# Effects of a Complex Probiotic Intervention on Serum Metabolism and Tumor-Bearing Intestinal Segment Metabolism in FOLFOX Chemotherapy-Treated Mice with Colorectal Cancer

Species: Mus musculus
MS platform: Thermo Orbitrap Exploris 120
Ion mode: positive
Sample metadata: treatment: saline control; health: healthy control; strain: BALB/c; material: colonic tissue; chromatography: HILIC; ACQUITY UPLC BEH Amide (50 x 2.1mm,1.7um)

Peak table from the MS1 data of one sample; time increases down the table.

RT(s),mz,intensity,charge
241,382.837,3.9e5,-
241,398.811,3.6e5,-
241,587.121,2.3e5,-
241,304.061,2.1e5,-
241,294.836,2.0e5,-
242,177.123,2.1e6,1
242,276.119,2.0e6,1
242,235.092,1.3e6,-
242,412.113,8.0e5,-
242,164.920,7.9e5,-
242,231.134,4.3e5,-
242,381.115,3.9e5,-
242,180.894,3.8e5,-
242,191.066,2.1e5,-
242,374.145,2.0e5,-
242,300.844,1.8e5,-
242,262.103,1.0e6,-
242,332.157,8.0e5,-
242,272.088,6.2e5,1
242,346.172,2.5e5,-
242,397.165,2.2e5,-
243,246.156,1.7e6,-
243,289.162,1.5e6,-
243,262.151,1.1e6,-
243,120.065,6.8e5,-
243,363.187,6.4e5,-
243,285.119,5.8e5,-
243,373.197,4.6e5,-
243,266.125,3.0e5,-
243,221.113,2.7e5,-
243,418.205,2.7e5,-
243,70.065,2.7e5,-
243,433.205,2.6e5,-
243,224.103,2.6e5,-
243,271.103,2.4e5,-
243,213.098,2.1e5,-
243,359.204,2.0e5,-
244,404.168,1.3e6,-
244,261.119,7.4e5,-
244,411.745,5.6e5,2
244,397.208,5.3e5,1
244,566.121,3.3e5,-
244,203.103,2.9e5,-
244,132.066,2.2e5,-
244,388.231,2.2e5,-
244,100.112,1.9e5,-
244,286.662,1.8e5,-
244,156.006,1.8e5,-
244,373.030,2.8e6,1
244,379.038,2.1e6,1
244,292.114,2.0e6,1
244,293.098,1.0e6,-
244,658.126,9.9e5,-
244,395.012,9.1e5,-
244,713.104,8.8e5,-
244,426.048,4.4e5,-
244,261.037,4.1e5,-
244,98.984,3.9e5,-
244,680.108,3.5e5,-
244,359.156,2.9e5,-
244,258.086,2.8e5,-
244,258.138,2.3e5,-
244,439.047,2.2e5,-
244,329.157,2.1e5,-
244,616.102,1.9e5,-
244,417.065,1.8e5,-
245,551.052,4.5e5,-
245,529.071,3.5e5,-
245,390.198,3.0e5,-
245,568.185,2.4e5,-
245,337.143,1.9e5,-
246,324.059,2.4e6,1
246,247.129,1.8e6,-
246,336.140,3.0e5,-
246,496.073,2.8e5,-
246,362.015,2.2e5,-
246,471.232,2.1e5,-
246,370.052,2.1e5,-
246,216.985,1.0e6,-
246,346.041,8.2e5,-
246,405.198,7.8e5,-
246,173.021,6.4e5,-
246,232.959,5.1e5,-
246,250.645,4.7e5,-
246,492.242,4.6e5,-
246,112.050,4.5e5,-
246,303.048,3.5e5,-
246,388.999,3.3e5,-
246,195.003,3.2e5,-
246,518.056,2.4e5,-
246,633.332,2.0e5,-
246,214.969,2.0e5,-
247,317.193,2.3e6,1
247,416.226,5.6e5,1
247,550.128,5.3e5,1
247,236.977,5.1e5,-
247,214.995,4.5e5,-
247,343.197,3.6e5,-
247,333.188,3.3e5,-
247,627.176,2.7e5,-
248,568.138,2.3e6,1
248,275.160,2.1e6,1
248,180.088,1.6e6,-
248,218.150,1.2e6,1
248,590.120,4.7e5,1
248,233.113,2.1e5,-
248,315.080,2.6e6,1
248,244.022,2.5e6,1
248,375.199,3.3e5,-
248,281.977,3.2e5,-
248,432.221,2.7e5,-
248,290.964,2.0e5,-
248,336.165,1.9e5,-
248,347.168,1.8e5,-
249,266.004,1.2e6,-
249,290.146,1.0e6,1
249,489.115,1.0e6,-
249,313.064,5.2e5,-
249,234.145,4.0e5,-
249,274.990,3.4e5,-
249,287.985,2.9e5,-
249,184.959,2.7e5,-
250,345.071,1.2e6,1
250,420.163,1.1e6,-
250,364.066,4.0e5,-
250,292.982,3.8e5,-
250,363.082,3.2e5,-
250,270.169,2.3e5,2
250,405.209,2.2e5,-
250,182.058,2.1e5,-
250,143.081,1.8e5,-
251,361.079,3.0e6,-
251,377.053,1.1e6,-
251,261.156,6.5e5,-
251,174.135,4.9e5,-
251,383.061,3.5e5,-
251,140.118,2.7e5,-
251,156.149,2.5e5,-
251,490.226,2.1e5,-
251,193.028,2.0e5,-
251,232.140,1.9e6,1
251,188.176,1.7e6,1
251,303.178,1.3e6,1
251,170.092,9.3e5,-
251,245.150,6.3e5,-
251,544.284,3.6e5,-
251,447.068,3.4e5,-
251,300.203,2.8e5,-
251,204.087,2.8e5,-
251,415.207,2.1e5,-
252,356.076,2.2e6,-
252,374.215,8.7e5,1
252,378.058,7.1e5,-
252,140.002,4.6e5,-
252,137.046,3.0e5,-
252,343.234,2.9e5,-
252,400.040,2.6e5,-
252,357.225,2.5e5,-
252,323.169,1.9e5,-
252,494.261,1.8e5,-
253,349.054,7.8e5,1
253,404.226,4.8e5,1
253,343.209,4.3e5,1
253,371.036,3.7e5,-
253,390.210,2.3e5,-
253,346.208,1.9e5,-
253,308.102,2.2e6,1
253,89.107,6.7e5,-
253,375.199,6.5e5,-
253,275.171,6.3e5,-
253,407.229,5.5e5,1
253,146.165,5.1e5,-
253,843.463,1.8e5,3
254,284.053,1.1e6,1
254,324.046,6.7e5,-
254,302.064,3.8e5,-
255,304.162,3.2e6,1
255,289.162,6.4e5,-
255,397.256,5.0e5,1
255,140.093,3.2e5,-
255,315.172,3.2e5,2
255,361.183,2.0e5,-
255,122.081,1.0e6,-
255,72.081,1.0e6,-
255,374.156,7.4e5,-
255,110.071,6.9e5,-
255,243.151,6.9e5,2
255,223.082,5.6e5,-
255,263.087,5.3e5,-
255,147.113,4.1e5,-
255,233.150,3.8e5,-
255,245.077,3.3e5,-
255,376.194,3.2e5,-
255,229.155,2.9e5,-
255,124.024,2.3e5,-
256,277.103,3.1e6,1
256,272.172,1.2e6,1
256,314.121,5.5e5,-
256,191.139,4.1e5,-
256,299.085,2.3e5,-
